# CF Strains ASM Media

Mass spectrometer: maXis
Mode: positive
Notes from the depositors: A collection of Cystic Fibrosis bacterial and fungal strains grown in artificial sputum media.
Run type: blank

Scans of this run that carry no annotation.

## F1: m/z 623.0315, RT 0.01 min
135.004 12
247.945 10
267.942 10
269.937 8
309.952 7
316.954 12
331.957 14
332.017 20
333.941 10
351.960 8
353.956 7
371.972 8
393.973 12
413.977 23
415.977 10
455.986 15
475.998 13
476.988 9
477.989 19
493.997 11
499.819 11
540.005 76
540.101 9
558.014 42
559.009 13
591.846 13
623.032 100

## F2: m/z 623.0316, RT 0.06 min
125.995 7
160.078 8
206.978 7
267.941 7
287.944 14
289.940 10
290.931 6
305.954 6
329.960 11
331.950 9
333.952 12
334.928 5
351.966 11
353.946 7
373.968 12
393.973 17
394.958 6
402.212 8
413.982 7
415.978 19
455.978 11
456.854 10
457.988 15
475.992 22
477.989 14
478.987 10
493.999 6
496.006 8
540.009 100
540.418 10
541.012 10
558.013 37
623.028 88

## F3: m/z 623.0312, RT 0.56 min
84.043 8
99.013 9
147.004 7
149.024 9
188.008 8
232.921 11
260.938 8
268.992 8
285.956 7
287.943 20
331.953 9
338.719 8
351.960 10
353.956 14
373.958 10
391.974 6
393.966 20
413.973 12
414.952 8
415.974 10
446.894 10
453.525 8
455.988 12
475.992 28
476.995 7
477.992 27
478.047 7
478.988 11
540.007 76
540.087 8
541.007 21
542.008 10
558.010 13
602.098 9
621.405 8
623.031 100

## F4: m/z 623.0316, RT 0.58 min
168.009 8
180.134 11
225.992 11
268.981 10
290.004 14
291.929 8
311.955 18
329.962 10
331.961 12
333.944 11
350.933 12
351.963 13
352.779 11
352.935 7
371.968 7
373.962 13
391.979 9
393.971 28
395.969 10
413.974 25
415.968 20
433.978 10
455.982 17
457.979 17
461.382 11
475.994 34
477.103 15
477.990 52
494.028 12
537.991 9
540.005 83
541.007 18
558.017 47
602.030 14
620.803 7
623.031 100

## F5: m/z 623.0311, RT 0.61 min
69.891 13
125.991 11
237.990 11
258.910 13
265.959 11
285.958 12
289.939 25
290.927 10
331.951 14
333.948 12
342.862 11
345.089 11
349.973 13
351.961 20
353.948 9
360.346 13
373.964 26
391.984 13
393.967 33
411.977 9
413.977 16
415.974 25
455.986 43
457.003 15
458.973 12
475.997 28
476.564 11
477.990 55
493.982 12
540.006 100
541.018 21
558.016 35
559.019 14
602.860 11
621.009 11
623.031 79

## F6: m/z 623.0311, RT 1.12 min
168.001 8
229.984 9
237.969 10
246.918 9
265.939 12
269.938 14
287.938 9
291.942 10
309.946 8
330.018 9
331.959 12
331.995 8
332.960 8
333.921 8
350.021 8
353.958 14
354.038 8
371.961 8
373.986 9
376.920 8
393.966 29
395.966 14
413.976 19
415.970 12
419.049 10
449.512 8
455.661 11
455.988 25
475.991 24
477.988 18
540.004 100
541.011 30
558.017 31
576.692 8
601.558 8
623.031 78

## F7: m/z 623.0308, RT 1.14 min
122.994 10
125.990 11
206.970 8
243.952 10
269.977 10
270.981 8
285.947 9
322.716 9
331.018 10
331.955 13
333.953 15
342.781 12
360.036 10
378.663 9
382.953 13
391.988 8
393.966 14
395.972 20
398.953 9
413.971 22
414.042 9
415.968 15
435.981 9
448.316 10
455.987 13
457.985 11
476.001 14
477.988 31
538.002 8
538.820 10
540.005 72
541.009 36
541.047 15
542.012 8
558.013 50
623.028 100

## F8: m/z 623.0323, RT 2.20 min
126.000 10
166.920 12
177.005 11
204.972 18
227.987 10
246.920 13
250.921 11
250.962 11
267.000 12
268.975 11
283.973 10
289.961 10
302.254 10
331.952 28
334.961 12
349.960 16
352.956 11
353.950 16
393.975 13
399.887 12
413.975 11
415.973 14
455.986 33
457.978 13
475.993 16
477.990 42
478.996 15
503.171 10
520.027 12
540.005 69
541.011 19
554.534 11
558.013 25
580.358 10
619.825 12
623.031 100

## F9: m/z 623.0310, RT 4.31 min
82.972 12
196.971 12
204.951 10
223.049 10
244.744 11
289.942 12
289.971 10
290.008 10
307.990 12
334.939 12
336.943 10
353.953 17
363.344 10
366.721 10
389.716 9
393.965 26
394.969 11
413.973 11
416.013 12
416.966 10
424.679 11
455.982 15
457.988 17
463.763 11
475.986 28
476.992 14
477.988 37
484.294 11
520.013 10
540.007 86
541.003 12
558.013 42
570.607 9
621.420 10
621.524 11
623.031 100

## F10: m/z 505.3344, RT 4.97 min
119.086 14
153.035 13
164.928 7
167.020 11
191.021 11
224.938 7
246.807 11
257.077 9
288.905 8
293.154 6
302.102 8
302.755 15
305.862 8
312.802 8
319.913 12
322.959 10
323.216 7
337.038 10
339.220 8
340.162 7
340.195 11
340.400 10
340.862 11
351.354 9
354.827 9
359.015 6
365.937 6
372.012 8
384.429 10
413.267 22
414.904 9
415.278 7
446.184 9
449.221 11
500.384 8
505.337 100

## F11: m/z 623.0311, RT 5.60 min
99.995 18
118.006 15
123.997 16
194.776 16
204.968 15
207.037 14
212.919 17
227.996 18
229.050 16
232.123 16
247.989 18
264.266 16
270.916 15
289.937 14
292.879 20
296.339 14
344.011 14
351.966 15
353.954 18
356.984 15
358.804 16
359.176 15
393.971 18
408.792 15
411.977 19
414.947 14
415.970 25
438.866 18
455.987 65
477.990 47
494.005 13
540.009 52
558.017 59
565.022 14
621.416 100
623.029 96

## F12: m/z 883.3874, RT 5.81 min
149.019 8
202.003 10
245.186 9
252.138 9
256.930 9
288.967 8
297.126 11
298.157 12
313.172 8
338.262 8
353.272 8
371.093 11
385.279 10
413.274 10
416.834 10
426.098 12
453.186 100
454.194 27
455.192 8
457.173 9
476.213 9
511.841 13
585.061 8
589.378 8
624.110 9
645.061 8
661.052 8
683.004 8
699.009 8
727.913 8
745.117 9
758.985 8
775.016 11
792.020 10
795.353 8
823.043 8

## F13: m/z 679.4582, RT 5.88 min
112.090 13
118.094 10
142.950 9
172.989 7
179.907 9
199.106 7
231.152 7
278.934 9
285.184 14
290.191 9
325.235 12
326.969 10
351.309 9
352.801 7
377.009 8
386.028 8
400.097 9
408.154 7
412.773 6
414.268 11
419.244 9
423.038 8
437.196 9
463.006 7
494.973 6
513.069 14
527.227 5
536.235 9
575.308 7
586.991 11
589.068 10
596.755 6
602.167 7
602.796 7
651.742 7
679.463 100

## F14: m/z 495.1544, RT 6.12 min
119.084 9
127.012 10
148.038 9
155.061 9
177.010 5
191.011 15
199.184 6
201.190 11
204.838 8
224.945 6
233.048 9
243.142 6
246.992 9
247.067 10
249.011 6
249.177 14
272.203 8
281.103 6
293.196 8
295.084 5
303.128 10
304.123 6
332.894 9
363.993 6
402.228 5
431.891 5
437.193 100
438.198 40
438.305 5
438.780 6
439.196 13
439.279 7
451.221 10
456.281 8
463.207 6
473.052 6

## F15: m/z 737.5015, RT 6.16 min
102.057 10
118.090 12
130.999 7
160.907 7
184.068 10
231.141 10
271.947 7
309.237 8
324.143 7
361.234 7
384.858 6
391.221 8
403.241 6
408.303 7
430.256 7
431.160 6
437.194 100
437.386 7
438.197 30
438.260 10
439.042 9
439.201 10
447.072 6
488.486 7
512.134 7
535.775 7
571.705 8
573.032 6
585.995 7
592.640 8
600.993 7
644.010 8
671.180 8
674.965 7
700.129 7
737.499 74

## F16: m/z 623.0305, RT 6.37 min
99.991 13
115.081 15
120.075 16
141.003 12
153.101 11
245.934 11
246.005 11
250.720 15
250.918 11
252.925 11
287.943 20
290.001 11
311.941 12
333.019 14
336.925 12
352.040 12
373.962 14
393.973 18
395.953 19
413.974 11
415.968 22
435.260 11
435.998 12
455.987 14
457.994 15
469.035 11
477.995 15
533.633 11
540.010 100
540.998 28
558.016 30
559.032 12
618.456 12
621.024 13
621.287 13
623.031 79

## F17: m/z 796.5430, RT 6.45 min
89.923 35
104.103 28
145.073 28
151.005 29
172.981 22
175.137 25
254.958 28
291.214 20
321.125 26
328.188 23
337.249 22
351.208 24
367.162 34
371.157 20
432.179 21
454.190 18
483.065 27
483.865 20
500.748 24
512.151 25
585.042 18
633.020 19
659.580 21
661.250 19
664.936 24
675.000 28
701.017 22
706.301 20
712.506 17
715.502 17
735.327 20
752.918 20
781.887 23
791.365 20
793.491 28
796.544 100

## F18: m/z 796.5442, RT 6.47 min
140.958 25
142.950 26
177.015 32
204.059 22
216.934 41
216.964 27
230.835 31
230.977 33
264.269 22
295.105 38
301.176 39
323.158 39
367.143 40
438.837 37
451.178 28
453.182 21
492.275 34
508.280 22
543.060 28
543.430 25
583.062 27
606.104 28
638.056 32
645.252 25
658.656 36
676.018 38
678.252 24
688.901 22
703.087 25
735.025 28
747.962 27
773.378 29
776.998 28
792.389 30
794.533 25
796.546 100

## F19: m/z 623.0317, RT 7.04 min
103.005 13
125.993 17
139.994 16
175.103 12
185.945 16
206.974 13
208.961 14
243.939 12
249.023 14
288.997 13
331.967 20
342.152 17
351.963 12
369.711 14
385.252 12
393.971 34
401.757 11
403.109 13
413.969 20
415.968 12
417.012 11
435.994 15
455.986 12
457.058 12
475.992 18
477.989 54
511.085 15
540.001 68
540.045 27
541.074 13
558.017 57
559.022 47
581.000 14
602.027 19
621.281 15
623.031 100

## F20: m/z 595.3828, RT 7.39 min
118.876 10
127.155 17
209.122 14
215.088 8
224.105 8
227.057 10
231.167 10
242.157 13
242.284 12
243.003 8
253.881 11
260.925 11
280.158 10
281.203 9
299.151 15
303.191 8
306.307 14
310.318 13
311.317 9
317.212 9
319.216 9
321.165 11
398.977 8
440.205 11
441.223 12
458.973 12
469.746 13
474.280 10
489.289 10
517.229 10
537.230 10
544.131 9
554.988 9
561.291 13
592.305 9
595.380 100

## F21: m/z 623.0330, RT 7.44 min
103.006 21
152.102 20
167.021 23
207.948 21
242.282 22
274.076 24
286.926 27
309.954 21
319.081 26
348.046 20
351.975 27
367.274 20
392.288 23
394.958 25
395.982 24
400.043 20
407.299 22
413.992 24
415.969 20
416.981 20
455.986 43
475.999 26
477.988 60
479.987 24
480.152 25
539.939 21
540.008 82
542.028 21
558.016 60
563.385 19
602.023 21
619.429 23
620.359 29
620.454 19
621.425 39
623.027 100

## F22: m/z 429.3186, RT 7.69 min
84.084 13
123.114 13
137.133 8
164.926 7
165.094 13
173.026 8
195.093 13
231.068 11
251.051 16
254.052 11
255.257 13
257.029 13
260.826 8
300.163 16
300.842 7
309.279 13
312.292 14
327.073 11
353.294 8
371.165 9
372.004 5
373.213 11
374.039 13
393.185 8
415.257 9
426.968 9
429.316 100

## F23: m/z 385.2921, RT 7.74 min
137.014 13
142.940 11
145.054 14
167.039 9
202.110 13
208.214 9
294.283 9
324.327 12
325.325 8
327.073 10
338.119 8
340.254 11
354.790 15
354.940 13
383.210 10
385.292 100

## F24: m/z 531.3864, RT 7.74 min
119.049 14
130.095 14
137.056 14
137.109 12
164.054 14
177.119 11
213.093 10
221.112 14
239.120 10
242.300 7
250.145 10
254.166 12
254.250 4
262.144 16
280.148 9
281.147 9
292.958 13
303.226 10
306.770 10
308.151 12
311.134 8
321.172 11
339.166 12
340.191 12
343.219 7
362.973 11
365.185 14
370.878 9
393.182 9
413.266 7
445.320 7
465.362 9
471.195 9
472.296 10
529.330 9
531.387 100

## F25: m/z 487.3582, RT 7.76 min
119.088 13
149.135 9
153.897 11
164.926 7
176.070 10
179.122 8
193.093 14
195.057 8
231.152 8
237.145 9
239.102 10
240.946 8
254.248 12
282.131 7
291.160 6
292.138 9
304.300 6
325.400 8
341.336 6
367.212 7
373.186 5
385.205 9
395.005 6
404.216 6
429.222 8
480.875 8
483.730 8
485.375 6
487.359 100

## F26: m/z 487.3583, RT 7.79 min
97.082 9
105.071 10
138.128 9
149.145 9
169.954 7
176.056 6
179.044 13
183.091 7
186.029 10
218.107 6
219.059 9
228.125 8
229.204 7
245.126 8
248.173 10
255.228 9
259.175 8
276.916 8
280.167 5
294.122 8
310.205 7
316.189 10
336.217 5
352.961 6
375.181 5
376.237 11
379.216 5
391.677 6
422.105 8
429.221 8
449.006 5
471.444 5
487.356 100

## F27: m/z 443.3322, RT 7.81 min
81.071 10
83.044 7
102.091 7
107.085 6
123.117 5
145.054 4
149.096 6
152.119 6
165.089 7
165.107 6
167.085 6
181.125 6
182.127 8
193.126 9
212.128 6
213.110 4
217.002 4
224.140 6
237.111 5
257.000 7
275.799 5
283.267 11
284.268 4
285.275 6
313.248 7
325.239 5
340.321 8
341.327 5
342.318 6
343.359 7
362.977 6
385.173 5
413.472 4
427.292 5
440.405 7
443.333 100

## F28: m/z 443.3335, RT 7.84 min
65.995 7
84.085 8
95.087 10
102.091 11
122.107 5
123.115 6
129.109 8
164.916 7
165.092 8
166.089 8
174.097 8
181.120 4
183.132 7
188.110 3
202.109 7
228.152 7
237.115 7
238.224 5
275.127 6
279.154 5
282.171 4
283.263 14
284.268 20
300.293 5
340.320 6
341.326 8
361.230 6
366.333 3
441.416 7
443.335 100

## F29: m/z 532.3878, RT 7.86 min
101.095 21
108.088 28
115.077 51
117.092 57
117.116 26
158.128 32
166.123 28
175.132 67
193.085 20
195.151 36
233.179 21
236.142 34
242.285 27
248.068 37
264.179 33
265.175 39
291.218 26
293.216 26
299.159 30
309.221 28
316.972 20
318.832 23
323.177 22
333.054 30
339.217 20
349.260 21
350.926 24
367.266 43
408.138 30
409.123 23
413.262 28
414.018 24
415.995 23
472.300 22
530.240 21
532.388 100

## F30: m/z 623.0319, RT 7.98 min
91.056 13
155.018 17
186.961 19
205.124 15
218.104 20
227.141 19
248.920 14
265.946 12
269.181 13
274.928 13
337.107 13
349.122 14
351.956 14
363.282 15
369.207 15
394.977 13
395.977 13
397.244 14
413.974 13
415.965 30
437.211 13
444.360 13
450.993 14
455.988 17
475.995 20
476.044 16
477.988 46
480.003 13
489.522 15
540.005 86
541.010 18
558.010 16
619.433 21
621.069 14
621.447 18
623.028 100

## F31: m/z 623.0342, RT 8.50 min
123.117 18
125.995 19
127.993 21
159.106 21
183.956 19
264.260 35
267.940 24
268.975 18
312.001 25
313.815 19
319.816 19
337.345 20
352.014 19
368.346 21
371.974 22
390.187 19
393.971 24
413.993 19
414.981 20
415.967 22
433.995 22
435.986 22
455.983 32
477.003 21
477.990 55
479.005 28
494.023 20
503.327 20
540.005 100
547.279 19
558.016 38
562.435 19
577.145 20
579.559 22
587.578 21
623.032 85

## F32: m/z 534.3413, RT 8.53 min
133.082 13
156.102 12
163.070 11
168.127 13
193.113 14
222.106 12
244.928 10
247.179 19
290.211 12
335.227 11
340.184 11
352.170 9
363.208 11
366.151 11
378.265 9
380.212 11
393.730 9
394.333 9
395.301 13
402.196 10
417.333 10
419.166 10
422.163 9
422.215 9
423.232 11
430.330 10
437.352 11
474.280 9
475.324 9
478.269 9
478.305 13
486.015 9
525.632 10
532.417 16
532.458 9
534.342 100

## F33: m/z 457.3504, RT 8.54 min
80.953 9
95.050 9
95.085 5
121.101 7
125.055 8
134.068 8
157.104 7
184.077 8
185.077 7
189.095 9
213.174 7
221.154 4
242.287 8
289.075 4
311.278 7
347.275 5
365.192 7
391.056 8
402.272 8
411.490 8
415.277 7
446.088 6
454.555 3
455.182 7
455.284 4
455.331 9
457.349 100

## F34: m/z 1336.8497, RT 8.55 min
366.139 5
468.442 5
490.266 5
540.885 5
545.303 5
556.188 5
568.463 4
663.461 5
672.535 4
674.432 4
677.405 7
677.441 3
677.605 4
678.927 4
679.417 100
680.361 6
680.421 19
680.529 4
681.426 19
681.503 6
682.527 5
683.880 5
684.355 4
686.161 3
723.549 4
764.977 3
810.686 4
853.656 3
879.720 3
911.691 4
923.100 4
947.484 5
969.609 5
1069.023 4
1118.770 4
1140.450 4

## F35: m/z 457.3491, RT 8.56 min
67.101 12
123.115 8
135.076 11
137.067 15
155.103 8
164.092 12
166.164 8
179.039 11
199.167 8
202.107 10
210.112 11
212.785 10
220.173 8
242.922 10
264.266 7
265.269 10
287.091 6
287.192 13
455.305 10
455.385 6
457.348 100

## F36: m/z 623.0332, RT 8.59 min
97.063 22
102.087 19
109.109 23
143.090 25
146.968 23
193.137 21
237.068 26
248.920 24
264.266 86
270.916 23
283.026 18
289.071 19
290.931 18
321.810 19
331.995 21
333.954 24
351.964 19
368.347 20
371.219 22
393.978 23
413.982 24
415.977 42
458.977 20
477.008 18
479.020 25
510.242 19
540.014 100
541.017 40
547.614 20
558.020 29
563.285 18
613.493 24
620.358 29
621.354 21
621.407 19
623.033 57

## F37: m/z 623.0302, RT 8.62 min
87.042 19
103.009 14
107.083 14
163.027 19
195.966 15
203.988 14
209.084 16
213.113 14
242.291 15
252.268 15
257.134 16
264.271 35
282.284 29
289.944 21
290.008 18
291.948 17
315.141 16
330.021 16
331.957 22
353.971 19
364.160 15
368.354 15
393.968 20
394.980 19
415.972 24
446.231 14
455.999 17
476.003 21
476.989 15
477.987 36
485.297 16
508.224 23
540.002 55
541.000 16
558.016 29
623.030 100

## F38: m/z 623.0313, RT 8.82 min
95.091 22
125.990 20
135.120 24
140.958 20
204.974 18
229.048 18
234.891 18
236.242 22
250.258 20
256.937 18
264.269 39
265.267 21
267.940 18
272.974 20
282.278 18
283.257 18
291.941 19
311.948 18
329.959 18
331.959 22
353.965 18
357.007 18
395.965 24
411.986 21
477.993 30
484.399 20
485.743 21
521.388 18
540.009 63
547.707 22
558.021 24
583.092 18
615.573 19
620.361 18
621.431 29
623.032 100

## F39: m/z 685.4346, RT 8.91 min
85.098 9
95.868 8
98.107 10
137.130 8
155.068 8
177.108 9
184.074 11
204.086 8
213.096 8
233.968 8
246.164 9
254.962 8
277.145 9
279.147 9
291.198 9
293.184 9
317.156 11
318.177 10
330.111 8
359.215 10
389.163 10
412.196 8
412.244 8
426.196 8
440.250 8
447.542 10
491.407 10
496.271 10
498.274 9
513.268 8
546.359 9
547.470 8
630.425 10
665.458 9
669.023 8
685.433 100

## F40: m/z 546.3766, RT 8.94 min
66.058 7
81.078 8
139.079 10
149.072 8
153.057 8
161.063 14
171.065 7
175.153 7
179.067 8
180.065 7
207.063 7
211.067 9
219.177 9
220.126 8
225.071 13
227.090 8
227.135 7
234.163 7
244.132 8
258.152 15
266.066 9
285.141 9
291.194 7
300.163 11
307.164 7
316.215 7
350.315 7
377.188 8
392.252 8
393.872 8
434.252 27
435.255 17
449.669 7
469.548 7
543.386 12
546.376 100
